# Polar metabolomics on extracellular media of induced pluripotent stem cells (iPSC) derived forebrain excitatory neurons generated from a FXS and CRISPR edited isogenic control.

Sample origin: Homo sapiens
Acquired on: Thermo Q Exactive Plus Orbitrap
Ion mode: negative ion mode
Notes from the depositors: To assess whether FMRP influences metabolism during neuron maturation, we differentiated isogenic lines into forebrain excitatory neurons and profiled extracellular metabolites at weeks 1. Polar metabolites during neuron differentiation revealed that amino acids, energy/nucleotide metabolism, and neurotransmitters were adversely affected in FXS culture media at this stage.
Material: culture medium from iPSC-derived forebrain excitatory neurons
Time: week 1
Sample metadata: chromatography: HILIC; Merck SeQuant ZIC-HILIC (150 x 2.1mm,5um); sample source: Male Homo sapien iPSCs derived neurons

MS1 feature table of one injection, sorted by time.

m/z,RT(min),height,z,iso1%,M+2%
241.084,6.62,1.2e5,-,-,-
140.045,6.62,1.1e5,-,-,-
104.024,6.62,1.0e5,-,-,-
240.089,6.62,1.0e5,-,-,-
187.097,6.62,9.8e4,-,-,-
232.084,6.62,9.7e4,-,-,-
137.046,6.62,9.6e4,-,-,-
146.046,6.62,9.4e4,-,-,-
147.055,6.62,8.7e4,-,-,-
108.032,6.62,8.7e4,-,-,-
207.088,6.62,8.7e4,-,-,-
153.030,6.62,7.9e4,-,-,-
289.071,6.62,7.7e4,-,-,-
197.057,6.62,7.1e4,-,-,-
160.070,6.62,6.3e4,-,-,-
231.100,6.62,6.3e4,-,-,-
174.041,6.62,6.2e4,-,-,-
226.084,6.62,6.1e4,-,-,-
144.019,6.62,6.0e4,-,-,-
124.039,6.62,5.9e4,-,-,-
241.120,6.62,5.7e4,-,-,-
403.102,6.62,5.3e4,-,-,-
137.103,6.62,5.2e4,-,-,-
180.033,6.62,5.2e4,-,-,-
113.023,6.62,5.1e4,-,-,-
327.160,6.62,5.0e4,-,-,-
227.093,6.62,4.8e4,-,-,-
190.039,6.62,4.8e4,-,-,-
250.085,6.62,4.5e4,-,-,-
97.162,6.62,4.2e4,-,-,-
149.071,6.62,4.1e4,-,-,-
224.057,6.62,3.9e4,-,-,-
291.066,6.62,3.9e4,-,-,-
237.871,6.62,3.7e4,-,-,-
245.116,6.62,3.6e4,-,-,-
190.001,6.62,3.4e4,-,-,-
262.085,6.62,3.3e4,-,-,-
221.067,6.62,3.3e4,-,-,-
265.085,6.62,3.2e4,-,-,-
248.116,6.62,3.1e4,-,-,-
274.095,6.62,3.0e4,-,-,-
236.870,6.62,3.0e4,-,-,-
276.109,6.62,3.0e4,-,-,-
239.105,6.62,1.1e5,-,-,-
194.043,6.64,2.3e5,-,-,-
158.035,6.64,1.2e5,-,-,-
156.063,6.64,8.5e4,-,-,-
177.041,6.64,8.3e4,-,-,-
197.083,6.64,8.2e4,-,-,-
339.200,6.64,6.9e4,-,-,-
240.871,6.64,6.4e4,-,-,-
246.099,6.64,6.1e4,-,-,-
164.065,6.64,5.4e4,-,-,-
254.105,6.64,5.3e4,-,-,-
262.029,6.64,5.1e4,-,-,-
238.085,6.64,4.9e4,-,-,-
281.116,6.64,4.9e4,-,-,-
270.111,6.64,4.0e4,-,-,-
234.036,6.64,3.7e4,-,-,-
123.038,6.64,3.7e4,-,-,-
245.079,6.64,3.4e4,-,-,-
227.057,6.64,3.1e4,-,-,-
246.057,6.64,3.0e4,-,-,-
121.087,6.66,1.9e5,-,-,-
246.990,6.66,5.4e4,-,-,-
139.061,6.66,4.4e4,-,-,-
346.058,6.66,3.8e4,-,-,-
345.060,6.66,2.9e4,-,-,-
76.003,6.69,2.0e5,-,-,-
116.077,6.69,1.5e5,-,-,-
116.079,6.69,8.6e4,-,-,-
98.035,6.69,7.9e4,-,-,-
253.117,6.69,6.8e4,-,-,-
134.054,6.69,4.3e4,-,-,-
199.098,6.69,3.8e4,-,-,-
468.130,6.69,2.9e4,-,-,-
170.118,6.71,7.8e4,-,-,-
328.102,6.71,6.2e4,-,-,-
245.992,6.71,5.7e4,-,-,-
143.070,6.71,5.4e4,-,-,-
215.056,6.71,5.2e4,-,-,-
297.153,6.71,5.2e4,-,-,-
124.970,6.71,5.1e4,-,-,-
168.049,6.71,4.6e4,-,-,-
78.966,6.71,4.5e4,-,-,-
119.975,6.71,4.2e4,-,-,-
234.872,6.71,3.5e4,-,-,-
260.093,6.71,3.1e4,-,-,-
265.050,6.71,2.9e4,-,-,-
362.086,6.72,5.0e4,1,20,-
162.030,6.74,9.1e4,-,-,-
129.074,6.74,6.5e4,-,-,-
132.867,6.74,5.0e4,-,-,-
235.134,6.74,4.2e4,-,-,-
199.033,6.74,4.1e4,-,-,-
190.081,6.74,3.7e4,-,-,-
279.112,6.74,3.3e4,-,-,-
229.092,6.74,2.9e4,-,-,-
235.121,6.76,2.2e5,-,-,-
221.154,6.76,8.4e4,-,-,-
260.013,6.76,4.8e4,-,-,-
137.071,6.76,4.5e4,-,-,-
225.099,6.76,3.8e4,-,-,-
288.022,6.76,3.6e4,-,-,-
155.045,6.76,3.3e4,-,-,-
250.145,6.76,2.9e4,-,-,-
344.042,6.76,5.8e4,-,-,-
203.013,6.78,9.3e4,-,-,-
79.956,6.78,8.1e4,-,-,-
192.066,6.78,6.3e4,-,-,-
211.097,6.78,5.7e4,-,-,-
205.028,6.78,4.7e4,-,-,-
184.097,6.78,3.9e4,-,-,-
325.070,6.78,3.3e4,-,-,-
251.101,6.79,1.4e5,-,-,-
96.976,6.81,1.2e5,-,-,-
154.047,6.81,7.9e4,-,-,-
114.041,6.81,6.2e4,-,-,-
219.098,6.81,5.9e4,-,-,-
188.023,6.81,5.7e4,-,-,-
122.054,6.81,5.4e4,-,-,-
156.066,6.81,5.3e4,-,-,-
253.050,6.81,5.0e4,-,-,-
90.026,6.81,4.5e4,-,-,-
223.109,6.81,4.0e4,-,-,-
174.954,6.81,4.0e4,-,-,-
291.094,6.81,3.6e4,-,-,-
232.026,6.81,3.5e4,-,-,-
221.060,6.81,3.3e4,-,-,-
343.045,6.81,3.0e4,-,-,-
325.144,6.81,4.0e4,-,-,-
95.979,6.83,1.7e5,-,-,-
114.093,6.83,1.5e5,-,-,-
238.128,6.83,1.2e5,-,-,-
114.047,6.83,1.1e5,-,-,-
114.064,6.83,9.3e4,-,-,-
139.006,6.83,8.5e4,-,-,-
220.101,6.83,7.0e4,-,-,-
77.968,6.83,6.2e4,-,-,-
163.112,6.83,5.6e4,-,-,-
232.925,6.83,5.1e4,-,-,-
244.119,6.83,5.1e4,-,-,-
151.039,6.83,5.0e4,-,-,-
236.105,6.83,4.9e4,-,-,-
373.070,6.83,4.6e4,-,-,-
136.990,6.83,4.1e4,-,-,-
357.092,6.83,3.7e4,-,-,-
105.018,6.86,2.6e5,-,-,-
114.066,6.86,2.6e5,-,-,-
267.066,6.86,2.4e5,-,-,-
114.016,6.86,2.3e5,-,-,-
132.029,6.86,1.1e5,-,-,-
118.050,6.86,1.1e5,-,-,-
165.091,6.86,1.1e5,-,-,-
180.033,6.86,8.7e4,-,-,-
120.995,6.86,7.0e4,-,-,-
223.039,6.86,6.9e4,-,-,-
339.094,6.86,6.5e4,-,-,-
145.061,6.86,5.2e4,-,-,-
269.099,6.86,4.9e4,-,-,-
402.084,6.86,3.8e4,-,-,-
255.110,6.86,3.8e4,-,-,-
253.145,6.86,3.5e4,-,-,-
342.110,6.86,3.1e4,-,-,-
273.077,6.86,2.9e4,-,-,-
317.112,6.88,1.0e5,1,9,-
172.046,6.88,1.0e5,-,-,-
172.070,6.88,8.2e4,-,-,-
79.956,6.88,6.6e4,-,-,-
205.092,6.88,5.6e4,-,-,-
285.039,6.88,5.6e4,-,-,-
256.084,6.88,4.5e4,-,-,-
238.025,6.88,4.5e4,-,-,-
253.121,6.88,4.1e4,-,-,-
427.087,6.88,4.1e4,-,-,-
245.079,6.88,3.4e4,-,-,-
299.126,6.88,3.1e4,-,-,-
400.101,6.88,3.0e4,1,27,-
252.089,6.88,3.0e4,-,-,-
117.019,6.90,1.7e5,-,-,-
151.050,6.90,1.5e5,-,-,-
140.071,6.90,1.4e5,-,-,-
180.076,6.90,9.3e4,-,-,-
294.179,6.90,7.3e4,-,-,-
150.055,6.90,6.1e4,-,-,-
108.044,6.90,5.6e4,-,-,-
522.183,6.90,5.5e4,-,-,-
508.163,6.90,5.2e4,1,24,-
218.068,6.90,5.2e4,-,-,-
131.043,6.90,5.2e4,-,-,-
96.044,6.90,5.1e4,-,-,-
247.095,6.90,3.9e4,-,-,-
233.104,6.90,3.8e4,-,-,-
317.100,6.90,3.4e4,-,-,-
270.100,6.90,3.3e4,-,-,-
228.052,6.90,3.1e4,-,-,-
335.110,6.90,2.9e4,-,-,-
468.129,6.91,3.1e4,-,-,-
119.072,6.93,2.0e5,-,-,-
165.018,6.93,9.2e4,-,-,-
138.022,6.93,8.2e4,-,-,-
170.081,6.93,7.3e4,-,-,-
171.102,6.93,7.3e4,-,-,-
141.066,6.93,4.9e4,-,-,-
97.162,6.93,4.7e4,-,-,-
294.135,6.93,4.6e4,-,-,-
369.110,6.93,4.3e4,-,-,-
440.148,6.93,3.8e4,-,-,-
333.077,6.93,3.7e4,-,-,-
498.174,6.93,3.5e4,1,23,-
389.143,6.93,7.7e4,1,15,-
608.162,6.93,3.4e4,-,-,-
564.185,6.93,3.2e4,1,38,-
391.155,6.95,2.4e5,1,22,-
354.032,6.95,1.9e5,-,-,-
405.105,6.95,1.7e5,1,19,-
163.039,6.95,1.7e5,-,-,-
119.049,6.95,1.2e5,-,-,-
140.985,6.95,7.6e4,-,-,-
281.151,6.95,5.7e4,-,-,-
181.063,6.95,5.1e4,-,-,-
236.024,6.95,4.0e4,-,-,-
245.104,6.95,3.5e4,-,-,-
421.080,6.95,3.0e4,-,-,-
473.266,6.95,3.0e4,-,-,-
586.180,6.95,7.4e4,1,31,-
594.212,6.95,4.7e4,1,28,-
114.068,6.97,1.1e5,-,-,-
135.970,6.97,9.2e4,-,-,-
166.017,6.97,5.6e4,-,-,-
115.029,6.97,5.3e4,-,-,-
94.037,6.97,5.2e4,-,-,-
622.212,6.97,5.1e4,1,44,-
404.105,6.97,4.9e4,-,-,-
133.991,6.97,4.9e4,-,-,-
134.060,6.97,4.6e4,-,-,-
399.098,6.97,3.6e4,-,-,-
306.111,6.97,3.5e4,-,-,-
154.098,7.00,2.0e5,-,-,-
162.055,7.00,4.1e4,-,-,-
385.129,7.00,3.9e4,-,-,-
274.058,7.00,3.5e4,-,-,-
406.903,7.00,3.0e4,1,19,-
302.080,7.00,6.0e4,1,14,-
558.216,7.02,6.3e4,-,-,-
433.206,7.02,4.1e4,-,-,-
132.090,7.02,3.0e4,-,-,-
217.096,7.04,1.9e5,-,-,-
172.108,7.04,1.1e5,-,-,-
427.187,7.04,4.5e4,-,-,-
476.180,7.04,3.6e4,-,-,-
215.996,7.04,3.2e4,-,-,-
238.081,7.07,2.0e5,-,-,-
218.103,7.07,1.3e5,-,-,-
441.137,7.07,5.0e4,-,-,-
180.033,7.07,4.5e4,-,-,-
390.065,7.07,4.4e4,-,-,-
79.956,7.07,4.4e4,-,-,-
242.041,7.09,1.2e5,-,-,-
114.019,7.09,1.1e5,-,-,-
117.019,7.09,1.0e5,-,-,-
182.046,7.09,7.4e4,-,-,-
137.046,7.09,6.7e4,-,-,-
132.039,7.09,6.6e4,-,-,-
218.068,7.09,6.1e4,-,-,-
151.039,7.09,6.0e4,-,-,-
187.073,7.09,4.7e4,-,-,-
189.041,7.09,4.2e4,-,-,-
203.051,7.09,4.1e4,-,-,-
130.091,7.09,3.8e4,-,-,-
103.039,7.09,3.8e4,-,-,-
92.032,7.09,3.6e4,-,-,-
164.065,7.09,3.5e4,-,-,-
123.030,7.09,3.5e4,-,-,-
131.060,7.09,3.1e4,-,-,-
149.082,7.09,3.1e4,-,-,-
172.051,7.12,6.9e4,-,-,-
115.014,7.12,4.5e4,-,-,-
115.002,7.12,4.1e4,-,-,-
84.027,7.12,3.9e4,-,-,-
100.003,7.12,3.8e4,-,-,-
147.044,7.12,3.7e4,-,-,-
139.014,7.12,3.6e4,-,-,-
126.019,7.12,3.4e4,-,-,-
97.003,7.12,3.2e4,-,-,-
80.010,7.12,2.9e4,-,-,-
308.013,7.14,5.9e4,-,-,-
167.107,7.14,3.8e4,-,-,-
260.063,7.14,3.7e4,-,-,-
278.074,7.14,3.2e4,-,-,-
194.905,7.16,5.0e4,-,-,-
77.968,7.16,4.1e4,-,-,-
251.101,7.16,3.6e4,-,-,-
135.044,7.19,1.5e5,-,-,-
163.112,7.19,5.8e4,-,-,-
203.082,7.21,2.1e5,-,-,-
468.129,7.21,1.9e5,-,-,-
232.924,7.21,1.5e5,-,-,-
497.173,7.21,1.0e5,-,-,-
90.932,7.21,1.0e5,-,-,-
185.046,7.21,7.5e4,-,-,-
116.075,7.21,6.8e4,-,-,-
79.029,7.21,5.3e4,-,-,-
116.066,7.21,4.9e4,-,-,-
215.056,7.21,4.7e4,-,-,-
156.066,7.21,4.6e4,-,-,-
259.074,7.21,4.4e4,-,-,-
197.083,7.21,4.4e4,-,-,-
158.060,7.21,4.3e4,-,-,-
148.043,7.21,4.3e4,-,-,-
173.957,7.21,4.2e4,-,-,-
185.154,7.21,3.8e4,-,-,-
174.954,7.21,3.7e4,-,-,-
155.045,7.21,3.5e4,-,-,-
164.046,7.24,1.7e5,-,-,-
74.992,7.24,1.1e5,-,-,-
115.029,7.24,8.3e4,-,-,-
220.007,7.24,6.5e4,-,-,-
153.030,7.24,4.5e4,-,-,-
122.054,7.24,4.3e4,-,-,-
178.073,7.24,4.2e4,-,-,-
146.046,7.24,4.1e4,-,-,-
222.099,7.24,3.9e4,-,-,-
187.098,7.24,3.8e4,-,-,-
106.048,7.24,3.8e4,-,-,-
94.971,7.24,3.7e4,-,-,-
342.120,7.24,3.5e4,-,-,-
273.111,7.24,3.3e4,-,-,-
245.115,7.24,3.0e4,-,-,-
172.097,7.26,2.3e5,-,-,-
291.016,7.26,6.7e4,-,-,-
215.068,7.26,5.8e4,-,-,-
168.049,7.26,4.5e4,-,-,-
312.012,7.26,2.9e4,-,-,-
140.965,7.28,4.0e4,-,-,-
238.870,7.28,3.9e4,-,-,-
162.959,7.31,1.1e5,-,-,-
156.942,7.31,7.1e4,-,-,-
180.957,7.31,5.9e4,-,-,-
222.915,7.31,3.6e4,-,-,-
115.002,7.31,3.5e4,-,-,-
80.010,7.31,3.2e4,-,-,-
123.901,7.31,3.0e4,-,-,-
126.030,7.31,2.9e4,-,-,-
228.932,7.31,6.9e4,-,-,-
147.030,7.33,8.9e4,-,-,-
147.055,7.33,5.3e4,-,-,-
187.073,7.33,5.2e4,-,-,-
149.054,7.33,5.2e4,-,-,-
240.871,7.33,4.2e4,-,-,-
95.060,7.33,4.0e4,-,-,-
131.060,7.33,3.9e4,-,-,-
141.030,7.33,3.8e4,-,-,-
79.956,7.33,3.8e4,-,-,-
170.072,7.33,3.7e4,-,-,-
163.050,7.33,3.5e4,-,-,-
188.939,7.33,3.4e4,-,-,-
187.081,7.33,3.1e4,-,-,-
146.054,7.36,1.1e5,-,-,-
164.038,7.36,1.1e5,-,-,-
199.062,7.36,1.0e5,-,-,-
170.046,7.36,7.3e4,-,-,-
212.057,7.36,6.3e4,-,-,-
197.083,7.36,6.3e4,-,-,-
149.035,7.36,6.0e4,-,-,-
144.019,7.36,5.7e4,-,-,-
94.040,7.36,5.7e4,-,-,-
197.057,7.36,5.4e4,-,-,-
98.035,7.36,5.2e4,-,-,-
207.088,7.36,4.9e4,-,-,-
160.070,7.36,4.6e4,-,-,-
141.066,7.36,4.6e4,-,-,-
108.032,7.36,4.6e4,-,-,-
115.014,7.36,4.3e4,-,-,-
93.045,7.36,4.2e4,-,-,-
181.051,7.36,4.1e4,-,-,-
106.036,7.36,4.0e4,-,-,-
134.054,7.36,4.0e4,-,-,-
192.077,7.36,3.9e4,-,-,-
97.003,7.36,3.6e4,-,-,-
189.089,7.36,3.5e4,-,-,-
180.041,7.36,3.3e4,-,-,-
112.050,7.36,3.2e4,-,-,-
123.066,7.36,3.1e4,-,-,-
262.908,7.36,2.9e4,-,-,-
167.020,7.38,1.6e5,-,-,-
76.003,7.38,7.7e4,-,-,-
118.003,7.38,5.2e4,-,-,-
71.012,7.38,4.3e4,-,-,-
164.065,7.38,3.8e4,-,-,-
136.014,7.38,3.6e4,-,-,-
174.030,7.38,3.6e4,-,-,-
170.081,7.38,3.1e4,-,-,-
468.129,7.39,4.0e4,-,-,-
255.822,7.40,5.3e4,-,-,-
103.039,7.40,3.3e4,-,-,-
185.154,7.40,3.1e4,-,-,-
257.819,7.41,4.9e4,-,-,-
140.918,7.43,3.5e4,-,-,-
119.946,7.45,5.7e4,-,-,-
